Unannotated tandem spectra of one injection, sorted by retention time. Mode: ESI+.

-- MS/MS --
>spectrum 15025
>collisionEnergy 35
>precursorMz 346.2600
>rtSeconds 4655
      mass norm. int.
   251.300        246
   275.222        509
   279.153        191
   293.144        305
   297.263        266
   310.377        621
   311.193        200
   328.314        999
   329.148        504
   337.173        183

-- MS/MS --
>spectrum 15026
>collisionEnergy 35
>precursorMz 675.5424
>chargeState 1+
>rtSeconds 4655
      mass norm. int.
   281.139        237
   442.867        606
   493.348        158
   535.498        999
   566.449        132
   580.500        241
   641.611        206
   658.414        483
   659.218        217
   666.592        638

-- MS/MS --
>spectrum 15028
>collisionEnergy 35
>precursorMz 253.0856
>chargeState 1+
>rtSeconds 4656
      mass norm. int.
   122.989         95
   150.911        999
   151.914         95
   177.094        290
   188.058         70
   210.984         72
   217.180         81
   225.147        120
   235.126        866
   237.951        448

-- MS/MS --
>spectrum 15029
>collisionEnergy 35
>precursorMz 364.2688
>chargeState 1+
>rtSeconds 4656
      mass norm. int.
   134.994        120
   155.091        154
   185.223        164
   235.032        103
   277.231        104
   311.110         95
   315.150        167
   328.372        261
   346.255        999
   347.255        232

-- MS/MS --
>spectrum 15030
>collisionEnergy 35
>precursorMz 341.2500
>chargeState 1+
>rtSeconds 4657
      mass norm. int.
   135.043         22
   143.132         14
   165.183         20
   175.114         15
   217.088         18
   229.104         21
   247.265         25
   295.158         44
   299.866         54
   323.263        999

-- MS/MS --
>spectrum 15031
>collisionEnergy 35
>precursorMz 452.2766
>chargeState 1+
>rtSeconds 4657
      mass norm. int.
   295.358         20
   311.331        549
   327.669         21
   361.995         21
   375.328         17
   391.116         57
   428.426         20
   433.668         84
   434.302        999
   435.276         19

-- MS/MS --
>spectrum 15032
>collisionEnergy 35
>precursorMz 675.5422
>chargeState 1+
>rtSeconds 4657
      mass norm. int.
   375.463        246
   392.893        199
   525.343        141
   535.365        999
   568.168        139
   589.702        155
   596.405        137
   640.129        223
   657.970        401
   658.786        519

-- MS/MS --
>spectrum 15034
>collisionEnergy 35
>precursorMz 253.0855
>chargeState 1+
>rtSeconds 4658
      mass norm. int.
   127.975        176
   128.966        100
   131.051         64
   137.118         76
   151.065        999
   217.072         90
   225.209        350
   235.021        495
   237.963        687
   239.097        115

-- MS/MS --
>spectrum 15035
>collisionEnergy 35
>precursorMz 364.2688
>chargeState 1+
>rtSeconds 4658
      mass norm. int.
   135.012        256
   168.999        192
   195.190        183
   240.175        126
   248.312        175
   266.162        167
   322.372        232
   337.292        147
   346.182        999
   347.316        113

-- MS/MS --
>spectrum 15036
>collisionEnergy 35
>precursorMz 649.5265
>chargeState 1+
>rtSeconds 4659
      mass norm. int.
   184.093        843
   219.241        130
   246.872        251
   361.271         80
   362.672         85
   434.302        124
   509.571        230
   545.289        375
   569.032        999
   632.559        175

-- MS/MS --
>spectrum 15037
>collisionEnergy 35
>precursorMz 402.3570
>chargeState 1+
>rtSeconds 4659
      mass norm. int.
   283.322        999
   384.297         13
   385.170         34

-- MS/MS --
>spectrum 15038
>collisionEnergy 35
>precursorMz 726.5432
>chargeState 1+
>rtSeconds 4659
      mass norm. int.
   280.908         92
   292.190        126
   337.238        262
   390.383        999
   549.635        122
   585.287        151
   601.408        145
   610.415         94
   649.311        125
   708.607        338

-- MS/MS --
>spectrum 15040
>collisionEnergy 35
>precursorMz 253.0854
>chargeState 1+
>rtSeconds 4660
      mass norm. int.
   119.052        334
   120.953        142
   128.998        442
   151.004        999
   207.229        300
   217.144        128
   235.140        903
   237.844        353
   239.128        188
   253.089        903

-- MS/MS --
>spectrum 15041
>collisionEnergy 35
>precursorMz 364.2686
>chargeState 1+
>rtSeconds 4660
      mass norm. int.
   133.125        383
   135.055        227
   163.125        165
   184.939        249
   211.030        350
   215.173        418
   266.317        846
   318.761        372
   328.393        112
   346.144        999

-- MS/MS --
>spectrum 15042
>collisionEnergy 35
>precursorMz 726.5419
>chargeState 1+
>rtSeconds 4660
      mass norm. int.
   292.203         59
   336.984         39
   364.319         99
   390.433        999
   417.144         45
   435.087         79
   481.484         42
   585.457        113
   690.983         75
   708.560        209

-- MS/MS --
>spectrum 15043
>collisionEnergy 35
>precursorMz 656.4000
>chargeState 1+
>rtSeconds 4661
      mass norm. int.
   378.418        125
   381.707        271
   410.247        132
   507.467        147
   523.551        130
   524.520        200
   551.468        369
   595.232        263
   620.925        210
   639.258        999

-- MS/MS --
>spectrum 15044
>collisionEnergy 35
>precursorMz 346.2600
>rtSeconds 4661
      mass norm. int.
   193.168        317
   210.974        100
   225.190        138
   279.345        266
   295.341        999
   297.320        288
   310.097        155
   311.135        290
   328.011        316
   329.252        427

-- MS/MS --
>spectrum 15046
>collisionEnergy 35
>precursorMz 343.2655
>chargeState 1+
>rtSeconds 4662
      mass norm. int.
   137.026         10
   183.226         14
   211.115         12
   307.381         60
   325.315        999
   334.339         41

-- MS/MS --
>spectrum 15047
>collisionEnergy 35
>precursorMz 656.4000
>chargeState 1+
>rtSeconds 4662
      mass norm. int.
   355.305         99
   356.392        101
   410.660         55
   467.291         35
   541.990         37
   550.344        171
   595.529         75
   638.862        322
   639.469        999
   647.651         47

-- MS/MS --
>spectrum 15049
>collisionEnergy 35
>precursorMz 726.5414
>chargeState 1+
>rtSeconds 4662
      mass norm. int.
   337.305        150
   364.449         77
   388.314        118
   390.364        999
   438.207         40
   549.662         47
   585.541        145
   707.994         64
   708.872         55
   711.694         46

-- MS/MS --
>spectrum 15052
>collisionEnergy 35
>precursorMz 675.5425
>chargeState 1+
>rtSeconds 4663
      mass norm. int.
   294.181        190
   453.469        183
   543.528        258
   590.329        167
   601.725        196
   623.294        304
   633.245        153
   639.667        296
   657.291        999
   658.253        536

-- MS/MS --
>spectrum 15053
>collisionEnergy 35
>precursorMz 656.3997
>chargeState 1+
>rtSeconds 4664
      mass norm. int.
   309.206         67
   355.391         89
   356.080         66
   356.846         34
   383.242         36
   392.728         33
   535.190         57
   550.381         81
   551.240         55
   639.330        999

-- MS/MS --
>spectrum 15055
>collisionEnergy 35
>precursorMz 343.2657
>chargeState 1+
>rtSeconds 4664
      mass norm. int.
   245.267         15
   325.349        999

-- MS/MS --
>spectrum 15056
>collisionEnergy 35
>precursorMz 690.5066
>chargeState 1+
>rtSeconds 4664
      mass norm. int.
   351.435        146
   502.124         66
   549.605        999
   581.363         43
   654.693         81
   668.488        128

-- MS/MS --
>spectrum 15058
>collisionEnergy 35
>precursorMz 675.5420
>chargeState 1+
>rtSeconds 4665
      mass norm. int.
   559.736        249
   560.359        476
   615.528        219
   620.159        176
   639.496        248
   640.406        325
   650.315        999
   653.401        421
   657.202        200
   657.802        235

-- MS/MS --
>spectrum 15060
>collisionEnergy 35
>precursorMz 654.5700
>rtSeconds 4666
      mass norm. int.
   355.298        999
   381.310        194
   383.176        128
   409.413        430
   521.513         86
   544.160         55
   549.496        965
   568.447         49
   636.748        191
   637.565        192

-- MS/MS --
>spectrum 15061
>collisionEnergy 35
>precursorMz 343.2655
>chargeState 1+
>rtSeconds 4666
      mass norm. int.
   307.220         20
   325.332        999

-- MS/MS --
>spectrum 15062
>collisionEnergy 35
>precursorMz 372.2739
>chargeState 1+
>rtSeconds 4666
      mass norm. int.
   142.013         12
   233.270         12
   261.225         23
   269.338         12
   279.103         71
   297.180         57
   318.085         18
   336.274        147
   354.234        999
   355.194         18

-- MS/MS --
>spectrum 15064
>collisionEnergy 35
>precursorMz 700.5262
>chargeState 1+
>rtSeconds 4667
      mass norm. int.
   269.116         13
   337.334        190
   362.397         17
   364.306        999
   559.436         13
   628.201         11
   639.272         16
   682.675        126
   683.419        230

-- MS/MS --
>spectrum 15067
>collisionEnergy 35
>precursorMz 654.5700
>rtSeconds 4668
      mass norm. int.
   325.224         16
   355.307        999
   381.463        171
   383.300        125
   409.378        355
   410.505         20
   437.409         41
   549.538        913
   564.251         12
   637.464        180

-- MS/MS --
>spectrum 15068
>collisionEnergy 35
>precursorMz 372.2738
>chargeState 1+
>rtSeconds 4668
      mass norm. int.
   261.303         28
   279.273         63
   297.224         64
   336.292        145
   354.234        999
   355.385         14

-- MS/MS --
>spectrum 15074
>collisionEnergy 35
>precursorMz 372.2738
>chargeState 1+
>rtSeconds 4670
      mass norm. int.
   228.092         12
   243.144         12
   279.184         83
   297.219         51
   336.168        188
   354.251        999
   355.254         14

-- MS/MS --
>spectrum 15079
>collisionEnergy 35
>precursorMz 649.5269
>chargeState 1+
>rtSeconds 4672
      mass norm. int.
   184.109        999
   321.909         41
   351.185        111
   424.503         48
   439.179         73
   506.430        115
   517.046        103
   551.711         92
   574.621         86
   631.676        340

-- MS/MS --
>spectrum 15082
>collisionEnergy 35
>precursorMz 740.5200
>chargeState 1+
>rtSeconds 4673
      mass norm. int.
   599.526        999

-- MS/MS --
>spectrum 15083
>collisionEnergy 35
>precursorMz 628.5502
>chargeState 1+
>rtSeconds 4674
      mass norm. int.
   327.117         77
   355.330        769
   383.301        430
   411.270         30
   461.498         30
   475.358         19
   511.982         21
   523.532        999
   610.513         41
   611.319         42

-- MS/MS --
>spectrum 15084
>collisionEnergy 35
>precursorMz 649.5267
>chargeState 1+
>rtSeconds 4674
      mass norm. int.
   184.109        999
   475.504         61
   478.413         82
   578.961         84
   583.146         85
   589.440        105
   590.935         69
   607.630         75
   613.232        262
   631.499        312

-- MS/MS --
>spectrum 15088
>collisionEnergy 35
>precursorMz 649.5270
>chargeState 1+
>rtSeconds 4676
      mass norm. int.
   183.915        313
   253.173        230
   581.779        999
   589.523        153
   631.070        484
   632.035        487

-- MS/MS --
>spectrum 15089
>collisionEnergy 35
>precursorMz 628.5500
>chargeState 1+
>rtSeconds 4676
      mass norm. int.
   327.251         37
   352.996         17
   355.422        999
   383.293        292
   471.930         18
   511.978         37
   523.477        779
   524.098         18
   610.407         27
   611.687         48

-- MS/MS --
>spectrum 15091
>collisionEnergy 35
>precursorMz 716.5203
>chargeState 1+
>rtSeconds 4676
      mass norm. int.
   313.354         18
   366.682         98
   432.351         23
   573.791         36
   574.444        223
   575.533        999
   576.185         15
   639.880         89
   657.709         41
   699.252         59

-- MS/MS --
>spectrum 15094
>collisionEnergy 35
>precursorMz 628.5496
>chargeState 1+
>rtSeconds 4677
      mass norm. int.
   327.176        112
   355.354        999
   383.361        511
   384.231         36
   468.320         33
   523.590        884
   567.822         36
   592.161         55
   610.777         30
   616.482         62

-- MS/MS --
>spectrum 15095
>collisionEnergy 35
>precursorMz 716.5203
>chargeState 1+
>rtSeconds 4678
      mass norm. int.
   417.367         19
   528.829         21
   573.522         23
   574.673        193
   575.535        999
   666.356         18
   667.206         27
   698.568         40
   699.284         33
   702.694         24

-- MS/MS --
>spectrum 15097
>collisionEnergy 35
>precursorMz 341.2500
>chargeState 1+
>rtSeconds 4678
      mass norm. int.
   135.136         14
   146.954         15
   160.999         28
   187.202         10
   211.080         14
   217.069         22
   231.000         30
   247.301         20
   305.148         19
   323.268        999

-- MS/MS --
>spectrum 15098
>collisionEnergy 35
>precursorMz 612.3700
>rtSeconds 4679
      mass norm. int.
   269.214         17
   313.081         38
   341.216         16
   359.140         18
   491.375         26
   507.184         23
   551.383         15
   577.073         23
   594.772        140
   595.387        999

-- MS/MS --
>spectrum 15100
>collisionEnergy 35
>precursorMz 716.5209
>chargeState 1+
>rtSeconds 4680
      mass norm. int.
   457.942         18
   551.575         13
   557.415         22
   574.518        158
   575.626        999
   611.046         13
   684.349         14
   688.401         17
   698.292         17
   699.227         72

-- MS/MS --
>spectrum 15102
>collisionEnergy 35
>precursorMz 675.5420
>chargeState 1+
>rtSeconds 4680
      mass norm. int.
   400.303        626
   514.619        322
   529.726        811
   535.360        993
   589.988        415
   621.736        314
   634.914        999
   657.453        506
   658.522        528
   667.333        290

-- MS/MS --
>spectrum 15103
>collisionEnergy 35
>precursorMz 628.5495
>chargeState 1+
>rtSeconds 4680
      mass norm. int.
   327.284        157
   355.245        553
   356.408        615
   383.259        373
   384.353        404
   475.217        112
   523.403        486
   524.572        999
   540.361         90
   611.500        158

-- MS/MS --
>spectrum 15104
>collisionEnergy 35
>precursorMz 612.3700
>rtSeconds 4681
      mass norm. int.
   251.267         16
   313.043         35
   367.352         20
   403.136         16
   489.038         23
   491.287         63
   507.174         16
   551.216         65
   594.715        281
   595.338        999

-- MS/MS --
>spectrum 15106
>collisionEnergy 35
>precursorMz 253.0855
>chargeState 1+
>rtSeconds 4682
      mass norm. int.
   103.083        267
   123.041         94
   146.848        192
   151.033        999
   152.018        386
   183.201        394
   193.087         61
   225.271         84
   235.181        859

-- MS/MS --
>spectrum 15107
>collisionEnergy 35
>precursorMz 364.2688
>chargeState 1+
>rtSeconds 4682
      mass norm. int.
   207.070         65
   210.870         97
   235.037        100
   245.144        106
   261.874         59
   266.297        106
   329.007        143
   346.088        999
   347.236        274
   355.415        293

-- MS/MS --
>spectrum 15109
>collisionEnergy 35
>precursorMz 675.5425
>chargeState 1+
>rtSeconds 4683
      mass norm. int.
   339.066        236
   366.898        229
   409.137        293
   420.411        262
   502.514        356
   535.389        999
   562.221        299
   657.416        458
   658.576        837
   659.462        259

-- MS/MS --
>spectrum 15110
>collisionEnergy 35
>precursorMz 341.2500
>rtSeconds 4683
      mass norm. int.
   121.031         25
   143.093         11
   161.074         13
   175.226         16
   188.998         15
   217.076         19
   247.277         53
   299.121         16
   305.245         29
   323.321        999

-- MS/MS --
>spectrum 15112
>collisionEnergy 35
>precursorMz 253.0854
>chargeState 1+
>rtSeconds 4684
      mass norm. int.
   150.945        999
   151.994         92
   166.900         85
   197.061         83
   198.951         70
   217.097        158
   225.114        150
   233.851         62
   235.153        435
   238.053        283

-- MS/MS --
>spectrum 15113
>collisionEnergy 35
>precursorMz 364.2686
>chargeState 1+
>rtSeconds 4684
      mass norm. int.
   139.005        120
   149.037        134
   179.216        174
   191.236        402
   205.173        112
   235.250        110
   259.266        122
   277.228        176
   345.732        271
   346.357        999

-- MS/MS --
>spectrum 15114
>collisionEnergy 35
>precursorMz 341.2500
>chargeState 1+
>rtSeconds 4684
      mass norm. int.
   120.983         19
   122.969         16
   135.167         15
   175.127         20
   209.261         15
   231.161         26
   247.183         33
   299.343         22
   323.344        999
   332.840         37

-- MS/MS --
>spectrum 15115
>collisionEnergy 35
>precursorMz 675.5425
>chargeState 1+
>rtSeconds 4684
      mass norm. int.
   545.710        906
   589.197        322
   623.657        999
   648.201        178
   658.168        909
   658.972        265
   660.877        192

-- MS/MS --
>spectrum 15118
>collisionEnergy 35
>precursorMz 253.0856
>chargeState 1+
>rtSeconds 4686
      mass norm. int.
   150.902        704
   168.958        148
   182.824        173
   188.959        168
   196.826        381
   211.173        610
   217.245        229
   222.805        159
   235.142        999
   250.745        542

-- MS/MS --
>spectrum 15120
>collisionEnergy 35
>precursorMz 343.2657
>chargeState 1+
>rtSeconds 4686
      mass norm. int.
   247.262         11
   297.327         14
   307.254         50
   325.281        999
   326.067         30

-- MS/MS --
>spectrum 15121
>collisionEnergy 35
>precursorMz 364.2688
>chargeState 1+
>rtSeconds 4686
      mass norm. int.
   112.870         64
   118.936        104
   155.125         85
   235.128        258
   276.156        158
   289.154        126
   327.825        196
   329.202        100
   346.254        999
   347.058        134

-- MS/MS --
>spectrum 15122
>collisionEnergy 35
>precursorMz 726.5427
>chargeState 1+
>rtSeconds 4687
      mass norm. int.
   362.231         35
   364.381         78
   388.399        191
   390.318        999
   549.625         37
   585.644        127
   648.186         25
   650.004         35
   708.029        126
   708.743         56

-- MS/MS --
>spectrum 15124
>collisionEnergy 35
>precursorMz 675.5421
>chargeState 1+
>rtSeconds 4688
      mass norm. int.
   237.291        278
   327.390        145
   353.235        425
   364.345        256
   419.676        201
   533.828        259
   535.439        141
   615.421        168
   643.795        353
   657.517        999

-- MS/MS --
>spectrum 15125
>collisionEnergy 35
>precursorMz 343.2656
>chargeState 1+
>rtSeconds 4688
      mass norm. int.
   268.975         13
   307.267         28
   309.095         10
   325.253        999
   326.247         16

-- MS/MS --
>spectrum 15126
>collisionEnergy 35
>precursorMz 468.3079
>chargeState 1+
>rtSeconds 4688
      mass norm. int.
   184.036        941
   241.051         14
   361.929         26
   394.320         11
   427.131         43
   441.253         19
   442.770         22
   448.052         15
   450.373        999
   451.483         17

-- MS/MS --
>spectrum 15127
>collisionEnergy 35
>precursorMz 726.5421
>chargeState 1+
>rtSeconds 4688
      mass norm. int.
   337.215        123
   364.402         55
   365.383         24
   388.464         94
   390.352        999
   450.375         36
   549.449         25
   585.430        110
   601.502         25
   708.614        166

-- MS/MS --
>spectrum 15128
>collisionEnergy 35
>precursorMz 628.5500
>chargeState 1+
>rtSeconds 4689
      mass norm. int.
   326.854         84
   356.384        432
   383.388        373
   384.268        477
   418.364        158
   523.613        700
   524.580        999
   554.172        120
   566.448         74
   583.479         72

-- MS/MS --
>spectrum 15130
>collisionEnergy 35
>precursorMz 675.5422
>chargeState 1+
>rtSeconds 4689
      mass norm. int.
   318.197         74
   378.673         73
   390.390         58
   405.365         65
   415.303        118
   503.183         87
   577.860         90
   598.534        111
   605.941        163
   657.471        999

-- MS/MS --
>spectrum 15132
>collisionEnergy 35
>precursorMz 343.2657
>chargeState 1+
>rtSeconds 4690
      mass norm. int.
   243.219         11
   247.305         12
   307.245         37
   325.256        999

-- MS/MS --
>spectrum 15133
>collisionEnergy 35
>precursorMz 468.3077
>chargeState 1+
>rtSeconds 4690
      mass norm. int.
   183.976        919
   186.219         12
   241.190         13
   323.354         27
   353.360         19
   437.206         14
   450.436        999
   451.237         20
   459.286         14
   459.889         27

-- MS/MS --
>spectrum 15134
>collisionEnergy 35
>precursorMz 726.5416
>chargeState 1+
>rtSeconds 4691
      mass norm. int.
   337.264        133
   364.199         60
   365.452         37
   388.464        125
   390.425        999
   571.441         22
   585.446        158
   660.105         50
   680.829         23
   708.476        159

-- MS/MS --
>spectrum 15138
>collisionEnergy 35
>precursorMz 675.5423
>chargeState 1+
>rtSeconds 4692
      mass norm. int.
   337.104        101
   460.304        152
   467.202        174
   468.742        245
   519.999        174
   535.504        108
   540.384        140
   615.343        111
   640.726        195
   657.529        999

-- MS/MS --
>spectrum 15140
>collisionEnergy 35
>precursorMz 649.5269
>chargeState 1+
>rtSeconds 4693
      mass norm. int.
   184.075        409
   247.211        365
   438.423        146
   509.399        645
   528.134        212
   546.171        171
   562.302        243
   568.895        999
   619.459        130
   632.650        137

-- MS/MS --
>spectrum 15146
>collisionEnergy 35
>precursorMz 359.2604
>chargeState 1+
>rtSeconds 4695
      mass norm. int.
   135.080         30
   228.111         52
   233.286         30
   247.283         47
   251.245        201
   265.185        126
   280.327         35
   323.345         54
   324.279         57
   341.228        999

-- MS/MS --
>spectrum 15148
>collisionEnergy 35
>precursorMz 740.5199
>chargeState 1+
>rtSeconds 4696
      mass norm. int.
   599.508        999

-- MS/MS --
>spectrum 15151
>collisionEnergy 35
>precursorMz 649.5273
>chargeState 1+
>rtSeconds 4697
      mass norm. int.
   184.078        249
   219.053        119
   247.075        120
   318.173        125
   509.444        291
   545.135        109
   563.735        103
   568.945        999
   604.366         93
   632.388        246

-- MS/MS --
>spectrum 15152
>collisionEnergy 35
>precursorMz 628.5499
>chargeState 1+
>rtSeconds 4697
      mass norm. int.
   355.380        919
   356.438        519
   383.417        653
   384.321        380
   459.246         76
   475.307        200
   489.444         75
   499.452         76
   523.630        553
   524.618        999

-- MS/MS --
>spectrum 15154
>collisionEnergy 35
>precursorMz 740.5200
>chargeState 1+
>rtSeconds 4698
      mass norm. int.
   599.485        999

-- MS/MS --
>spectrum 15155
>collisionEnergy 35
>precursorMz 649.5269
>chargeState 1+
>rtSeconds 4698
      mass norm. int.
   183.979        999
   381.420        329
   461.232        192
   481.248        236
   508.891        272
   545.857        354
   631.146        189
   631.765        248

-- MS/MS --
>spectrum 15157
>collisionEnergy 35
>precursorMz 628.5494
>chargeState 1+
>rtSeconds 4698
      mass norm. int.
   355.363        748
   383.412        540
   411.500         27
   475.185         31
   521.671         52
   523.552        999
   589.162         42
   595.257         23
   610.115         72
   611.273         64

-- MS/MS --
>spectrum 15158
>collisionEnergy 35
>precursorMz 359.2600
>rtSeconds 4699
      mass norm. int.
   195.162         24
   228.046         42
   247.048         44
   251.226        159
   265.192         93
   310.282         53
   323.182         88
   341.296        999
   342.232         51
   350.678         23

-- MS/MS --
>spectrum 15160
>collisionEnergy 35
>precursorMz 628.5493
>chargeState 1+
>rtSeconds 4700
      mass norm. int.
   327.317         45
   350.152         19
   355.324        691
   383.397        554
   475.301         55
   495.451         29
   523.571        999
   575.362         54
   589.458         24
   610.524         29

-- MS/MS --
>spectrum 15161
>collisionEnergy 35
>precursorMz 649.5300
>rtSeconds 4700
      mass norm. int.
   183.960        999
   450.360         43
   502.380         61
   517.380         95
   559.448         64
   600.095        200
   600.796         86
   605.166         43
   613.169         42
   631.698        362

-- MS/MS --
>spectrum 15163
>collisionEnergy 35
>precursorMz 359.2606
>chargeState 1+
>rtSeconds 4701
      mass norm. int.
   228.137         80
   233.168         24
   247.215         25
   251.246        162
   265.320         95
   300.197         33
   301.144         51
   323.324         33
   341.271        999
   342.115         23

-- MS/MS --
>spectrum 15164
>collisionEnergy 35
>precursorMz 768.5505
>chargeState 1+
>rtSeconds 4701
      mass norm. int.
   295.253         59
   371.175        217
   466.451         33
   627.025        156
   627.629        999
   641.211        168
   732.341        150

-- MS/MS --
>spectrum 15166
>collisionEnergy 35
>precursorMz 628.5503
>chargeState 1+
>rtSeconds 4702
      mass norm. int.
   327.146         96
   355.376        843
   383.393        497
   411.288         67
   475.354         62
   492.889         32
   506.406         20
   523.581        999
   610.420         14
   611.367         54

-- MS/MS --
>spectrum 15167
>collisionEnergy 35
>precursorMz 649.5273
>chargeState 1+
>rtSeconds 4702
      mass norm. int.
   184.027        999
   421.280         52
   475.322         68
   484.294         63
   537.924        100
   585.089         53
   587.435         47
   606.442         50
   631.407        423
   633.546         48

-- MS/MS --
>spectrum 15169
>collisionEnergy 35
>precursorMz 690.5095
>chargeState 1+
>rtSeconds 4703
      mass norm. int.
   269.036         17
   288.277         10
   504.437         13
   546.405         29
   549.566        999
   558.931         11
   597.496         15
   654.635         23
   667.161         19
   672.482         31

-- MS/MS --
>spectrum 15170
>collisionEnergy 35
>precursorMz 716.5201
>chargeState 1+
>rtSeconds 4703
      mass norm. int.
   350.949         14
   435.418         23
   512.988         21
   573.916         18
   575.446        999
   604.894         12
   636.079         21
   669.285         19
   680.505         22
   699.526         36

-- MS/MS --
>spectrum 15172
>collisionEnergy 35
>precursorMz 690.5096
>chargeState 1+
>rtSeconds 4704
      mass norm. int.
   338.177         14
   432.117         15
   493.188         16
   549.526        999
   559.277         14
   615.754         21
   622.986         21
   644.734         18
   672.235         60
   673.678         27

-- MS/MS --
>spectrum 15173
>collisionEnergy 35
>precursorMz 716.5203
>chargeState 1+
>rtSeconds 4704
      mass norm. int.
   309.371         13
   480.173         12
   574.426        122
   575.541        999
   644.446         11
   655.273         15
   685.330         11
   698.470         15
   699.317         46

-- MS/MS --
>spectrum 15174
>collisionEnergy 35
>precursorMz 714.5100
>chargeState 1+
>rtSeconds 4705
      mass norm. int.
   350.365         14
   351.302         37
   363.303         15
   569.801         12
   572.969         45
   573.619        999
   655.351         14
   667.989         18
   691.242         17
   695.747         28

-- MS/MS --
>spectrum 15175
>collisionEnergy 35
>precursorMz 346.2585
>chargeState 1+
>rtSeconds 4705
      mass norm. int.
   161.128        246
   211.114        416
   235.074        241
   293.209        254
   310.130        354
   310.933        367
   314.845        318
   328.307        999
   329.188        308
   336.701        197

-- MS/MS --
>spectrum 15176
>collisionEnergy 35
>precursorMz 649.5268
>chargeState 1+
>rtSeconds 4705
      mass norm. int.
   184.188        858
   247.198        422
   330.374        200
   501.822        162
   509.623        725
   545.278        546
   546.380        155
   568.691        999
   589.425        160
   631.995        478

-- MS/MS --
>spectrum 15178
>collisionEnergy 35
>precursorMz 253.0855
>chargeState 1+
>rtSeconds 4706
      mass norm. int.
    92.904        198
   151.015        803
   151.980        436
   166.148        225
   171.001        172
   211.760        178
   217.180        403
   225.173        482
   235.054        999
   238.040        597

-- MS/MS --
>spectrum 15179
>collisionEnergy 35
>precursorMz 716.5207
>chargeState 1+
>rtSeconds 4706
      mass norm. int.
   523.778         10
   528.571         15
   573.796         36
   574.697        207
   575.535        999
   642.435         13
   680.287         45
   688.655         34
   698.621         10
   699.519         15

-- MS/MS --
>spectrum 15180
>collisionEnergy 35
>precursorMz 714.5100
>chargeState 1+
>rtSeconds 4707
      mass norm. int.
   350.348         32
   351.332         35
   363.292         32
   364.372         17
   377.236         16
   480.482         15
   507.133         16
   573.541        999
   691.858         21
   696.216         29

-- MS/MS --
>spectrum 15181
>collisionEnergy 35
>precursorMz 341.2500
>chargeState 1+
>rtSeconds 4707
      mass norm. int.
   109.018         19
   135.024         26
   146.814         15
   168.840         19
   187.075         15
   203.095         14
   211.179         24
   245.160         17
   247.269         65
   323.281        999

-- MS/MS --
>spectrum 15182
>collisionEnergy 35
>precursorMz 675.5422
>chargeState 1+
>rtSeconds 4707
      mass norm. int.
   189.086        248
   449.262        178
   515.085        155
   535.508        590
   536.195        163
   594.153        279
   612.608        238
   640.548        199
   643.659        281
   658.455        999

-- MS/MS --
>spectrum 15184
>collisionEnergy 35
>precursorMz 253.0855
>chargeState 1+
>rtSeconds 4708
      mass norm. int.
   123.004         66
   150.941        999
   177.089         83
   182.958         91
   197.240         70
   225.082        220
   235.137        619
   238.016        318
   238.895         89
   246.890         67

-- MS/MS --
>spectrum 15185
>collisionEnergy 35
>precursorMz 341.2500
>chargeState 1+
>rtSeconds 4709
      mass norm. int.
   121.048         37
   135.084         37
   147.097         24
   149.198         37
   188.992         24
   217.181         49
   227.127         91
   247.065         57
   297.061         29
   323.311        999

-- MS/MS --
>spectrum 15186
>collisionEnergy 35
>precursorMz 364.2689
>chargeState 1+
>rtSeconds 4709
      mass norm. int.
   152.859        255
   155.120        541
   163.070        365
   207.108        582
   216.786        354
   277.158        668
   289.806        276
   346.055        999
   347.004        532
   355.298        984

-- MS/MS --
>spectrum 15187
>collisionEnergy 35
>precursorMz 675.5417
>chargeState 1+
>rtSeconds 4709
      mass norm. int.
   361.376        538
   393.923        468
   457.472        262
   464.250        224
   478.435        210
   521.315        269
   535.483        876
   614.349        434
   621.632        251
   658.288        999

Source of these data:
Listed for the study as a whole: food metagenome, blank sample
MS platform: LTQ-FT (Thermo Fisher Scientific)
Run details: organism: food metagenome; food: Cheeses (processed)
Project: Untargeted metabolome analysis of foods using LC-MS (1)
